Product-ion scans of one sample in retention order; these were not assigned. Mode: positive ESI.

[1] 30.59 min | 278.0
278.2   999
277.9   457
276.5   129
276.2   393

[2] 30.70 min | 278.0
278.2   999
277.9   286
276.4   192
276.1   517

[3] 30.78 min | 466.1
466.3   999
464.2   87

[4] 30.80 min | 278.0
278.2   999
277.9   122
276.1   554

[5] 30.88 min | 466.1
466.3   999
464.2   58

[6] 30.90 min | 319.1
319.4   24
319.2   98
319.1   999
318.3   281

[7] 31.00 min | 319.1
319.4   65
319.1   999
317.4   216

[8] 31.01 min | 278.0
278.2   399
278.0   999
277.7   384
276.4   249
276.1   304
275.6   165

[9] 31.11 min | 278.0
278.2   999
277.7   312
276.4   228
276.1   237
275.6   132

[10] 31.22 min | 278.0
278.2   999
278.0   109
276.0   78

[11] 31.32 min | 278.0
278.2   217
278.0   999
276.1   116
275.8   144

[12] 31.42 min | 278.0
278.2   262
278.0   999
276.2   118
276.1   406
275.8   73

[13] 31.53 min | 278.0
278.3   366
278.0   652
276.1   999

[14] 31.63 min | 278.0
278.3   177
278.1   999
276.1   637

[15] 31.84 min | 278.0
278.2   999
276.2   427

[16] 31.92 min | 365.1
365.3   39
365.1   999
363.3   519

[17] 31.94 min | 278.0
278.3   999
277.9   304
276.3   353
276.1   783

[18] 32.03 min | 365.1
365.4   153
365.1   999
363.2   181

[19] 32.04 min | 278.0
278.4   331
278.2   999
277.9   808
276.3   888
276.1   965

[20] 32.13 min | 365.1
365.4   39
365.2   999
363.3   592

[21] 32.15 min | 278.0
278.3   258
278.1   999
276.4   229
276.1   250

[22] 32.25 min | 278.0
278.1   999
276.1   301

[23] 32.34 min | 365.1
365.2   999
363.4   113
363.3   380

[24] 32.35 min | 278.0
278.2   116
278.1   999
276.1   170

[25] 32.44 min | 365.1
365.2   999
363.3   353

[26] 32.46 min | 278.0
278.2   312
278.0   999
276.1   661

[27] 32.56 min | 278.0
278.2   293
278.0   495
276.1   999

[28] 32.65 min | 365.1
365.2   999
363.2   931
362.9   109

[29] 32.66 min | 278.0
278.2   346
278.1   999
276.2   734
259.9   180

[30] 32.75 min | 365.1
365.2   999
363.2   597
362.9   105

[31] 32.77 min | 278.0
278.2   362
278.0   999
276.2   593
259.9   150

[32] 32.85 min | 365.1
365.2   999
363.3   349
363.1   215

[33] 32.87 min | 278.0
278.2   63
278.0   999
276.1   280

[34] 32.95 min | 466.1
466.3   207
464.5   999

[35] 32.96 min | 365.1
365.2   999
363.3   183
363.1   219
362.7   63

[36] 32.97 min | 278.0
278.2   35
278.0   999
276.1   305

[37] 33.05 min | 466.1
466.3   207
464.5   999

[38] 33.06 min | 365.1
365.2   999
363.1   90
362.7   57

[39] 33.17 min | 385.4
376.2   370
367.1   745
366.3   695
313.2   458
311.3   505
255.1   768
253.1   664
239.0   361
225.1   999
223.0   369

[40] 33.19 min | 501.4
483.3   689
482.3   888
465.3   789
427.2   999
413.2   723
341.1   725
295.2   626
283.1   724
281.1   732
255.1   779

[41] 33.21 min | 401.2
383.2   999
382.3   337
365.2   511
337.2   281
327.2   539
282.9   361
210.9   850
195.1   680
178.8   278
137.2   352

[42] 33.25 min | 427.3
395.1   140
353.6   62
353.2   614
311.6   34
311.2   403
267.5   112
267.1   999
253.0   49
240.1   303
197.0   42

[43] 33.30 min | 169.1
151.5   64
151.1   412
150.2   59
149.6   51
141.2   123
123.6   59
123.3   320
110.3   62
109.7   147
109.3   999

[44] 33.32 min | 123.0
123.2   999
95.9   2

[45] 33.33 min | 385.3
367.2   684
366.3   364
311.3   819
272.3   348
255.1   999
254.1   319
237.2   573
225.0   687
139.1   323
121.2   371

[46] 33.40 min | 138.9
139.2   999
137.2   45
121.9   19
121.4   20
111.4   17
97.8   43
97.5   142
93.6   17
82.7   17
80.5   18

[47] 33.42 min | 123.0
123.3   999
122.4   17

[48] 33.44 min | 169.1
169.2   36
151.5   46
151.2   289
149.5   35
141.2   156
123.3   246
111.4   104
110.3   87
109.8   138
109.4   999

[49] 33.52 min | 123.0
123.3   999
95.0   1
94.6   12
80.8   10

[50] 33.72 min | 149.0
149.1   999
131.2   48
130.3   28
121.3   35
93.6   18

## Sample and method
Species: Heteropterys umbellata
MS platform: Amazon SL (Bruker Daltonics amaZon series)
Material: stem bark
Method: LC-MS/MS MRM positive mode, ion trap
Extract: 80% ethanol
Title: Quantification and validation (MRM) of analysis - compounds isolated from Heteropterys umbellata (Malpighiaceae)
Keywords: Malpighiaceae, Plants, Heteropterys umbellata, Quantification, MRM
Repository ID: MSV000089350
